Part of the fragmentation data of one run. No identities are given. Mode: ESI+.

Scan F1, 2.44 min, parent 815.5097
125.095 <4.2>
133.107 <4.8>
149.134 <4.1>
184.073 <100.0>
185.074 <8.4>
209.006 <4.5>
223.097 <4.1>
633.582 <11.9>
634.361 <4.2>
675.631 <5.3>
676.631 <4.9>
815.510 <24.3>

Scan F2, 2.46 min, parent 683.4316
142.059 <2.5>
155.148 <2.7>
160.989 <3.1>
169.122 <2.9>
184.075 <12.1>
190.135 <2.8>
201.107 <2.6>
203.057 <2.9>
215.078 <3.1>
221.974 <2.9>
262.256 <2.8>
301.292 <2.9>
316.282 <6.5>
321.233 <2.6>
381.699 <2.9>
399.042 <2.6>
399.884 <2.8>
426.179 <3.0>
638.272 <2.9>
673.259 <2.6>
681.500 <2.7>
683.431 <100.0>

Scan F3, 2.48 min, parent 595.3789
139.070 <4.4>
140.069 <3.9>
155.068 <4.8>
162.098 <4.7>
171.990 <3.7>
173.993 <5.8>
188.017 <4.7>
207.028 <4.0>
215.093 <3.8>
257.118 <3.8>
276.106 <3.7>
300.290 <4.8>
310.158 <3.9>
311.149 <3.8>
312.328 <3.9>
317.209 <3.9>
321.230 <7.7>
335.126 <5.2>
341.306 <3.8>
424.343 <3.8>
532.356 <5.4>
595.379 <100.0>

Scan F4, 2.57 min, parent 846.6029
121.099 <6.3>
123.114 <4.0>
135.116 <4.1>
155.007 <6.1>
184.069 <18.9>
247.237 <4.5>
265.247 <9.0>
339.282 <5.9>
352.276 <6.2>
397.358 <7.5>
398.362 <4.7>
659.578 <4.3>
661.599 <100.0>
662.602 <41.1>
663.606 <18.0>

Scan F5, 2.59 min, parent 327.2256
107.088 <4.5>
115.960 <7.7>
121.096 <4.4>
126.966 <10.3>
147.113 <4.6>
165.111 <4.3>
175.144 <4.6>
186.218 <19.3>
192.871 <4.2>
214.258 <5.1>
217.894 <4.9>
217.949 <5.8>
230.155 <4.8>
231.127 <4.3>
233.896 <4.7>
243.884 <4.8>
245.889 <4.7>
263.886 <9.4>
284.288 <4.4>
320.152 <4.3>
325.206 <8.9>
327.225 <100.0>

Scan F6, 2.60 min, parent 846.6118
95.084 <5.3>
107.088 <4.5>
109.101 <5.3>
137.133 <4.3>
149.131 <4.1>
173.018 <4.4>
184.072 <24.5>
185.071 <4.3>
265.250 <11.1>
266.249 <6.2>
323.321 <7.7>
339.285 <14.1>
352.282 <12.4>
353.281 <5.9>
397.361 <13.5>
411.370 <4.0>
659.585 <4.8>
661.605 <100.0>
662.607 <63.0>
662.741 <5.1>
663.614 <17.4>
664.615 <4.4>

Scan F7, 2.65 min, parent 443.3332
137.052 <10.2>
159.001 <8.8>
168.975 <9.1>
179.104 <10.0>
180.995 <9.1>
204.040 <10.5>
205.026 <10.0>
247.028 <9.2>
299.090 <8.9>
310.981 <8.3>
325.008 <11.6>
327.000 <8.1>
328.227 <9.1>
333.132 <10.3>
334.192 <8.3>
337.102 <8.5>
370.060 <10.2>
399.215 <8.3>
399.815 <12.9>
403.153 <11.9>
441.346 <11.1>
443.334 <100.0>

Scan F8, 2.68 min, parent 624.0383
477.992 <4.7>
540.010 <13.7>
558.021 <4.6>
622.035 <100.0>

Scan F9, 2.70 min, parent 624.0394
477.993 <4.8>
540.013 <10.7>
558.021 <4.5>
622.037 <100.0>

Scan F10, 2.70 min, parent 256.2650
95.047 <10.6>
96.085 <11.8>
115.965 <15.5>
119.064 <9.8>
124.968 <15.4>
135.121 <11.6>
144.139 <10.1>
145.017 <9.6>
152.974 <11.2>
155.016 <10.1>
156.006 <10.9>
159.082 <10.2>
167.081 <9.9>
181.050 <11.0>
191.995 <9.8>
196.111 <16.5>
199.026 <9.8>
200.206 <10.4>
228.192 <12.7>
247.070 <10.2>
254.191 <23.3>
256.266 <100.0>

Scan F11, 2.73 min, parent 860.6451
98.992 <5.7>
106.053 <9.5>
149.135 <9.7>
151.146 <5.1>
184.075 <22.1>
231.241 <5.2>
247.241 <6.1>
265.255 <5.7>
310.144 <5.7>
319.326 <4.9>
339.287 <5.6>
352.288 <8.7>
353.293 <11.6>
385.273 <5.0>
401.982 <5.2>
411.388 <7.6>
412.385 <9.5>
578.382 <6.5>
673.625 <6.4>
675.631 <100.0>
676.640 <29.1>
677.639 <10.2>

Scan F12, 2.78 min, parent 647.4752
133.098 <4.3>
162.081 <4.0>
184.075 <8.3>
243.077 <4.1>
264.271 <22.4>
265.276 <5.4>
277.150 <3.9>
277.226 <5.2>
282.350 <3.9>
292.310 <4.8>
301.105 <3.7>
301.295 <4.4>
327.230 <3.7>
343.230 <4.1>
349.271 <3.9>
362.264 <4.2>
369.401 <3.7>
371.179 <3.9>
427.922 <4.0>
645.428 <4.7>
645.729 <4.1>
647.477 <100.0>

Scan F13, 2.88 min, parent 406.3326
115.070 <13.9>
125.001 <34.5>
127.999 <13.0>
129.092 <12.7>
131.085 <16.0>
135.121 <13.0>
141.075 <12.3>
176.159 <14.1>
184.076 <40.7>
208.997 <12.0>
209.089 <22.2>
246.938 <15.1>
264.267 <39.8>
344.000 <15.5>
351.238 <11.8>
360.324 <100.0>
360.389 <14.6>
361.329 <40.3>
361.368 <12.5>
362.323 <15.3>
362.367 <13.0>
406.331 <47.5>

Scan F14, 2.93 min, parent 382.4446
95.085 <7.2>
101.080 <6.0>
107.090 <5.9>
111.082 <7.2>
123.124 <5.4>
135.122 <6.3>
141.007 <6.3>
143.139 <7.0>
149.134 <5.5>
149.163 <9.3>
158.995 <5.4>
159.112 <5.5>
165.166 <8.3>
191.016 <6.7>
213.170 <6.7>
214.256 <14.7>
284.313 <8.1>
325.183 <6.7>
335.260 <6.4>
337.952 <5.9>
338.343 <14.1>
382.445 <100.0>

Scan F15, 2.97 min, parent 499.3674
107.049 <13.6>
133.971 <14.4>
135.122 <12.3>
148.083 <12.7>
151.149 <14.8>
177.130 <11.4>
185.125 <14.0>
185.155 <15.0>
193.085 <12.1>
197.949 <10.8>
202.873 <12.1>
229.052 <11.9>
245.087 <11.2>
246.952 <11.0>
275.136 <12.9>
285.819 <11.0>
323.251 <11.9>
389.281 <11.2>
404.059 <12.3>
464.235 <13.6>
478.176 <11.4>
499.368 <100.0>

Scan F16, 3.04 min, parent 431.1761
89.904 <8.2>
145.063 <9.9>
147.913 <11.2>
149.024 <10.4>
155.012 <8.9>
175.040 <9.1>
191.000 <11.7>
201.020 <12.4>
212.118 <9.4>
226.897 <9.4>
245.943 <8.6>
263.197 <10.2>
272.189 <7.9>
274.908 <8.2>
291.121 <9.7>
385.296 <11.1>
388.363 <12.8>
411.312 <8.6>
415.111 <9.6>
415.146 <22.8>
416.152 <8.4>
431.175 <100.0>

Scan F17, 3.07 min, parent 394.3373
78.985 <2.8>
98.973 <2.3>
117.988 <2.9>
134.094 <18.5>
143.996 <2.3>
172.987 <2.4>
174.982 <2.9>
177.015 <3.0>
185.985 <2.4>
187.003 <2.7>
198.999 <3.8>
206.115 <3.4>
214.126 <2.3>
243.228 <2.3>
250.253 <2.3>
274.896 <2.4>
284.295 <2.5>
322.245 <3.7>
323.255 <4.2>
331.171 <3.4>
336.265 <2.4>
394.336 <100.0>

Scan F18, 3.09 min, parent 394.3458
65.959 <2.4>
98.963 <1.7>
106.067 <2.0>
115.960 <1.8>
118.069 <1.6>
134.097 <18.9>
135.100 <4.7>
138.863 <1.8>
154.014 <1.6>
170.993 <2.8>
174.990 <3.1>
175.899 <1.8>
180.033 <1.8>
181.160 <1.6>
193.043 <1.8>
203.792 <2.0>
228.228 <1.6>
285.808 <1.8>
303.227 <2.2>
323.259 <3.0>
324.326 <1.9>
394.345 <100.0>

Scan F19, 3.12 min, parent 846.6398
96.092 <5.8>
121.103 <4.9>
184.076 <27.8>
198.905 <4.8>
265.257 <6.7>
323.331 <8.1>
339.296 <7.0>
352.291 <13.3>
353.292 <8.9>
397.378 <7.2>
398.378 <6.5>
410.371 <5.8>
477.348 <4.6>
495.199 <4.1>
659.607 <9.4>
661.626 <100.0>
662.633 <59.4>
663.635 <22.4>
664.636 <5.3>
699.180 <4.1>

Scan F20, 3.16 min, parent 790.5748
104.109 <15.4>
121.107 <13.5>
135.118 <11.8>
140.070 <11.9>
184.077 <100.0>
185.080 <16.2>
209.160 <11.8>
247.241 <18.3>
266.256 <14.6>
267.282 <17.3>
330.249 <11.4>
341.312 <17.9>
351.287 <11.6>
414.789 <11.9>
488.322 <12.1>
515.013 <13.9>
526.318 <14.5>
603.544 <20.0>
605.562 <76.7>
606.562 <42.4>
607.568 <18.1>
744.798 <11.8>

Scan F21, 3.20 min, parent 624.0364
477.992 <5.5>
540.009 <14.3>
558.019 <4.7>
622.032 <100.0>

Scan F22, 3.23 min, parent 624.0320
477.989 <6.0>
540.005 <13.8>
558.014 <4.7>
622.029 <100.0>

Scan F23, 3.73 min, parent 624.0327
475.992 <5.1>
477.988 <7.0>
540.005 <16.2>
558.017 <5.8>
622.029 <100.0>

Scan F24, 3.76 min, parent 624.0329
393.969 <4.1>
477.988 <5.8>
540.005 <13.5>
558.016 <4.4>
622.029 <100.0>

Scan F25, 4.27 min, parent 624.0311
477.986 <4.6>
540.004 <11.4>
622.029 <100.0>

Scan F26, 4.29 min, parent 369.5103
120.974 <54.7>
149.951 <88.0>
212.912 <52.7>
226.917 <56.7>
229.923 <52.0>
245.934 <72.0>
247.933 <94.0>
254.925 <80.7>
268.926 <54.7>
269.936 <100.0>
287.943 <65.3>
290.922 <86.0>
297.990 <90.7>
298.990 <51.3>
311.950 <55.3>
313.205 <59.3>
313.946 <54.7>
329.959 <55.3>
331.952 <53.3>

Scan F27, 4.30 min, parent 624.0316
477.988 <4.9>
540.005 <11.7>
622.029 <100.0>

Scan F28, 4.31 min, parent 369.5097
120.974 <51.2>
141.000 <30.8>
212.914 <31.9>
229.920 <62.7>
243.937 <49.2>
247.930 <100.0>
271.929 <43.8>
297.984 <29.6>
299.996 <31.2>
311.942 <34.6>
313.940 <35.8>
329.957 <53.9>
331.947 <33.8>
334.928 <46.9>
340.223 <34.6>
341.239 <53.5>
353.959 <61.5>
355.947 <36.5>

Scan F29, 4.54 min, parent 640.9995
125.990 <8.3>
221.962 <10.4>
265.077 <9.4>
267.932 <8.4>
312.827 <8.2>
339.007 <11.5>
339.216 <9.1>
349.845 <8.2>
431.860 <10.0>
434.814 <8.3>
439.686 <9.1>
455.990 <8.3>
457.978 <8.2>
518.003 <11.1>
582.022 <11.1>
600.597 <8.7>
602.018 <100.0>
602.116 <9.5>
603.123 <8.4>
619.961 <11.6>
626.797 <9.5>
631.529 <8.6>

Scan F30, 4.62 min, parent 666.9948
191.059 <5.7>
254.926 <5.0>
333.964 <5.5>
385.869 <5.0>
408.945 <5.2>
458.962 <5.2>
461.208 <5.0>
475.977 <6.8>
479.795 <5.4>
497.715 <5.6>
498.687 <5.1>
532.135 <5.3>
540.011 <13.3>
558.007 <11.7>
582.020 <7.6>
583.692 <5.1>
593.685 <6.3>
602.014 <17.7>
602.206 <5.0>
622.024 <100.0>
623.027 <14.1>
658.011 <5.8>

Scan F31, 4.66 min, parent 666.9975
162.921 <8.5>
167.994 <6.8>
290.927 <7.4>
330.071 <12.6>
346.818 <7.2>
355.215 <9.1>
378.718 <7.0>
413.961 <8.3>
455.183 <11.2>
457.965 <9.3>
458.093 <8.8>
477.981 <9.0>
519.989 <10.2>
540.002 <8.2>
580.532 <9.0>
583.034 <7.2>
602.024 <18.6>
603.023 <8.2>
622.023 <100.0>
623.032 <16.4>
635.933 <7.2>
655.922 <7.2>

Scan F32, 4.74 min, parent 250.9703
99.988 <8.5>
115.959 <100.0>
116.962 <16.1>
117.959 <10.1>
132.965 <7.7>
133.968 <22.2>
134.973 <8.5>
145.976 <10.4>
151.976 <17.6>
152.960 <9.2>
165.072 <8.5>
166.911 <8.8>
167.860 <8.5>
168.946 <16.6>
179.902 <8.7>
183.089 <7.7>
184.964 <16.0>
185.930 <10.9>
195.070 <9.2>
199.164 <8.9>
204.032 <9.5>
229.994 <8.9>

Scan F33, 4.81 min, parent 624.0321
477.987 <5.2>
540.004 <13.3>
558.014 <4.2>
622.029 <100.0>

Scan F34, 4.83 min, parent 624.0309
477.987 <5.0>
540.004 <12.4>
622.029 <100.0>

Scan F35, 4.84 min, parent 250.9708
85.959 <5.2>
113.964 <5.1>
113.981 <8.9>
114.961 <13.1>
115.861 <5.8>
115.959 <100.0>
117.959 <5.9>
133.970 <18.9>
137.060 <4.9>
156.902 <9.0>
163.070 <5.0>
168.922 <5.0>
171.053 <5.1>
180.086 <6.9>
182.941 <5.8>
185.928 <5.5>
187.007 <5.5>
188.000 <5.5>
190.129 <6.3>
200.924 <5.6>
214.836 <5.5>
240.940 <5.5>

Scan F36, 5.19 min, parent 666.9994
149.117 <11.5>
182.908 <10.5>
290.928 <10.2>
313.193 <10.4>
362.426 <11.3>
376.023 <10.2>
393.805 <9.7>
396.729 <9.7>
413.488 <16.7>
455.992 <10.4>
477.987 <11.6>
519.986 <18.6>
533.112 <9.9>
540.003 <21.7>
541.142 <9.6>
558.024 <12.3>
572.723 <10.2>
602.015 <18.8>
608.981 <11.0>
622.026 <100.0>
623.029 <15.3>
648.020 <11.3>

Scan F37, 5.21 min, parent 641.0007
44.967 <12.8>
118.993 <11.1>
221.870 <10.5>
258.005 <10.2>
309.111 <12.8>
312.008 <11.4>
320.001 <10.5>
373.341 <10.5>
424.228 <11.4>
453.990 <11.2>
456.992 <10.2>
473.005 <10.4>
492.889 <13.4>
495.726 <12.5>
504.028 <10.4>
518.016 <11.1>
540.002 <14.2>
541.986 <10.5>
582.011 <12.5>
602.022 <100.0>
617.964 <12.1>
619.934 <15.6>

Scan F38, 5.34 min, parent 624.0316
477.987 <6.0>
540.004 <12.6>
558.015 <4.6>
622.029 <100.0>

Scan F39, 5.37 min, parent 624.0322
477.987 <5.4>
540.004 <11.4>
558.014 <4.6>
622.028 <100.0>

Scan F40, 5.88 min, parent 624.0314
477.987 <5.5>
540.004 <12.2>
558.014 <4.7>
622.029 <100.0>

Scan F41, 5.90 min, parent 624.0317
477.988 <6.6>
540.005 <12.1>
558.015 <4.6>
622.029 <100.0>

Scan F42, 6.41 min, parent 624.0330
477.988 <5.3>
540.005 <13.6>
558.016 <5.4>
622.029 <100.0>

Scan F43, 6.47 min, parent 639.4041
122.079 <10.9>
138.049 <7.4>
144.064 <7.3>
149.130 <7.3>
162.987 <7.6>
184.074 <7.7>
184.885 <11.8>
195.073 <7.2>
204.084 <11.0>
265.268 <8.1>
267.273 <8.2>
267.936 <8.7>
269.109 <8.4>
293.163 <9.0>
315.192 <8.1>
344.763 <9.3>
345.011 <7.3>
363.028 <7.8>
369.163 <8.2>
426.417 <8.4>
606.581 <8.3>
639.405 <100.0>

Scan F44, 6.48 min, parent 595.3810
111.049 <6.1>
142.057 <5.8>
185.004 <6.6>
214.123 <5.5>
225.083 <5.1>
252.271 <5.8>
256.023 <5.1>
293.201 <5.2>
300.294 <5.1>
311.121 <5.1>
323.215 <5.4>
328.988 <5.1>
329.321 <5.1>
340.356 <7.3>
341.306 <5.8>
349.853 <6.4>
351.067 <5.9>
361.958 <5.5>
396.881 <5.4>
411.305 <5.2>
451.068 <6.8>
595.380 <100.0>

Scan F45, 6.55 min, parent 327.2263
94.077 <15.4>
124.116 <15.4>
126.973 <19.4>
145.122 <16.2>
152.832 <16.2>
161.132 <17.2>
165.160 <17.0>
186.222 <53.9>
187.022 <16.2>
188.974 <17.8>
202.026 <16.4>
208.870 <19.9>
216.868 <16.2>
227.174 <15.9>
230.935 <16.4>
233.905 <19.4>
234.145 <19.4>
235.898 <19.4>
242.881 <16.7>
255.151 <17.5>
263.038 <18.3>
327.229 <100.0>

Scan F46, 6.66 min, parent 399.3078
98.962 <12.0>
115.964 <37.7>
115.992 <12.2>
116.972 <17.6>
117.960 <33.0>
130.954 <12.2>
160.993 <13.1>
161.065 <14.4>
163.018 <11.8>
184.079 <18.7>
217.050 <14.5>
230.920 <11.5>
259.195 <12.7>
285.101 <11.8>
289.094 <11.7>
289.950 <19.4>
304.808 <11.7>
305.152 <12.7>
332.939 <18.0>
354.933 <12.2>
375.964 <12.4>
399.308 <100.0>

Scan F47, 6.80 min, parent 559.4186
109.104 <9.5>
111.121 <11.4>
125.003 <10.9>
153.097 <12.8>
175.103 <9.8>
184.125 <12.6>
219.137 <9.8>
219.988 <9.3>
232.887 <11.0>
235.912 <11.4>
249.160 <10.0>
255.053 <10.2>
277.126 <10.3>
289.174 <13.7>
310.314 <11.2>
351.252 <9.6>
356.183 <10.3>
451.063 <10.7>
519.352 <13.1>
538.737 <10.7>
541.453 <9.6>
559.419 <100.0>

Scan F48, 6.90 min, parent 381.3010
71.875 <64.9>
105.069 <60.6>
111.115 <79.8>
114.094 <90.4>
121.104 <71.3>
137.134 <80.9>
149.132 <71.3>
165.164 <61.7>
167.986 <69.1>
173.018 <67.0>
183.894 <66.0>
211.025 <64.9>
212.234 <66.0>
214.249 <100.0>
215.183 <66.0>
225.056 <62.7>
251.243 <64.9>
268.268 <87.3>
294.312 <68.1>
302.785 <74.5>
311.272 <66.0>
338.346 <83.0>

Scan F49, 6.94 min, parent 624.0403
477.995 <5.4>
540.013 <10.9>
558.022 <4.2>
622.038 <100.0>

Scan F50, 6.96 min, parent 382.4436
95.088 <8.6>
135.119 <10.2>
140.997 <8.4>
142.942 <9.1>
149.134 <12.9>
157.013 <8.7>
163.162 <9.6>
164.093 <10.2>
171.118 <10.1>
184.150 <9.1>
185.017 <10.4>
191.183 <10.6>
193.054 <10.4>
205.198 <8.7>
214.254 <16.9>
243.301 <11.9>
270.118 <11.2>
296.303 <9.9>
325.197 <8.9>
338.350 <8.9>
361.188 <9.4>
382.444 <100.0>

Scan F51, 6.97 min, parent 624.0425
477.996 <5.4>
540.013 <14.2>
558.024 <4.5>
622.039 <100.0>

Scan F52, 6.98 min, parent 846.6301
125.002 <7.7>
135.118 <7.9>
163.058 <7.8>
165.167 <6.4>
184.075 <24.4>
185.084 <6.4>
265.251 <9.5>
275.133 <6.9>
284.827 <7.1>
339.289 <11.2>
352.286 <16.9>
364.259 <6.7>
388.763 <7.3>
397.374 <10.2>
397.425 <6.7>
525.917 <6.4>
602.753 <7.0>
659.599 <10.6>
661.479 <6.9>
661.618 <100.0>
662.625 <45.7>
663.629 <16.5>

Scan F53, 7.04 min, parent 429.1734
146.919 <51.1>
147.083 <53.2>
183.014 <58.2>
184.896 <39.0>
189.043 <51.1>
193.000 <53.2>
197.013 <43.3>
199.869 <43.3>
229.041 <39.7>
253.974 <41.8>
284.825 <50.3>
290.160 <50.3>
329.207 <44.0>
330.200 <45.4>
345.189 <41.1>
352.231 <41.8>
354.799 <39.0>
384.262 <40.4>
385.354 <50.3>
398.251 <39.7>
415.157 <46.1>
427.331 <100.0>

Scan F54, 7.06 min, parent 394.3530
115.973 <4.7>
133.000 <4.0>
134.098 <37.5>
140.996 <7.9>
149.147 <4.7>
158.999 <6.6>
159.995 <4.0>
170.999 <4.1>
173.009 <4.8>
181.037 <4.2>
184.992 <5.4>
191.823 <3.8>
192.015 <3.9>
237.126 <3.9>
251.185 <3.9>
294.143 <4.9>
322.255 <3.9>
323.264 <6.4>
349.221 <4.5>
380.240 <3.9>
392.260 <4.1>
394.352 <100.0>

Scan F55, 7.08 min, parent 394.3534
106.065 <1.6>
115.966 <2.2>
131.002 <2.0>
134.099 <16.3>
135.104 <2.2>
147.014 <1.6>
148.111 <1.9>
158.997 <1.6>
170.994 <2.5>
171.028 <1.6>
173.014 <1.6>
174.993 <2.6>
184.989 <2.8>
199.028 <1.6>
205.037 <1.7>
209.086 <2.4>
213.018 <1.5>
229.085 <1.5>
262.143 <1.8>
322.256 <3.4>
323.268 <4.3>
394.353 <100.0>

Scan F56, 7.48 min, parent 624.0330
477.988 <5.4>
540.005 <13.9>
558.014 <5.0>
622.029 <100.0>

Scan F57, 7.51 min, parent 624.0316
477.989 <4.9>
540.005 <12.5>
558.015 <4.1>
622.029 <100.0>

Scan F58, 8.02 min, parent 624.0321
477.988 <4.5>
540.005 <11.1>
558.015 <4.3>
622.029 <100.0>

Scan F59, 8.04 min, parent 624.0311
393.969 <4.3>
477.988 <5.4>
540.004 <14.2>
558.014 <5.3>
622.028 <100.0>

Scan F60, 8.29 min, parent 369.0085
227.922 <39.9>
229.920 <53.0>
247.930 <100.0>
254.922 <46.0>
264.934 <55.6>
271.932 <77.3>
285.947 <55.0>
287.984 <35.9>
289.950 <49.5>
289.996 <43.9>
296.936 <39.4>
313.943 <39.4>
327.956 <39.4>
331.951 <39.4>
333.945 <45.5>
341.232 <36.4>
353.953 <58.6>
355.948 <35.9>

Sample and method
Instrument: maXis
Run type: blank
Method: organic extract, maXis
Study: Human dataset
Keywords: Human, Gastrointestinal tract
Accession: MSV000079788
